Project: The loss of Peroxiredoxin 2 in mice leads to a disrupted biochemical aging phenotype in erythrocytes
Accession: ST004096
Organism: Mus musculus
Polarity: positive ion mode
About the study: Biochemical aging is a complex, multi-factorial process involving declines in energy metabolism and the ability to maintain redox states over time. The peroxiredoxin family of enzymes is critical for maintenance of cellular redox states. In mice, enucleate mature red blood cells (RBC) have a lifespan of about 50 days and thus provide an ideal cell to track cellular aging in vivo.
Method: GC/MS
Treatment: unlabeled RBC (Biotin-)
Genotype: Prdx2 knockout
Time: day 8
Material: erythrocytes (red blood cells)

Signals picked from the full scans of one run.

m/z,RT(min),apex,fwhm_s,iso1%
269.0,16.14,7.7e4,2,-
117.2,16.14,7.4e4,2,-
87.1,16.14,7.5e4,3,-
268.1,16.15,9.0e4,2,-
284.2,16.15,7.9e4,2,-
134.0,16.15,7.6e4,3,-
340.0,16.16,1.2e5,3,-
189.8,16.17,7.2e4,3,-
428.8,16.17,1.2e5,4,-
279.8,16.17,1.1e5,5,-
357.2,16.17,8.4e4,2,-
146.3,16.17,1.3e5,3,-
145.3,16.17,7.2e4,5,-
401.1,16.18,7.9e4,2,-
325.3,16.18,1.3e5,3,-
356.1,16.18,9.4e4,4,-
324.4,16.18,9.2e4,3,-
251.1,16.18,7.4e4,6,-
415.2,16.19,1.1e5,4,-
340.4,16.19,1.4e5,4,-
327.9,16.19,7.6e4,3,-
326.1,16.20,1.0e5,3,-
279.2,16.20,7.8e4,7,-
103.0,16.20,7.5e4,2,-
489.1,16.20,7.4e4,1,37
343.1,16.21,1.5e5,13,-
431.2,16.21,7.1e4,2,-
72.4,16.22,1.7e5,2,-
210.1,16.22,8.4e4,4,-
205.1,16.22,1.6e5,2,-
264.6,16.22,7.5e4,2,-
206.2,16.23,2.6e5,3,-
149.1,16.23,8.8e4,11,-
326.6,16.23,8.7e4,1,-
220.7,16.24,1.1e5,2,-
146.3,16.24,1.1e5,2,-
203.5,16.25,9.7e4,2,-
163.0,16.25,7.3e4,6,-
72.0,16.26,1.4e5,1,-
204.6,16.26,1.2e5,1,-
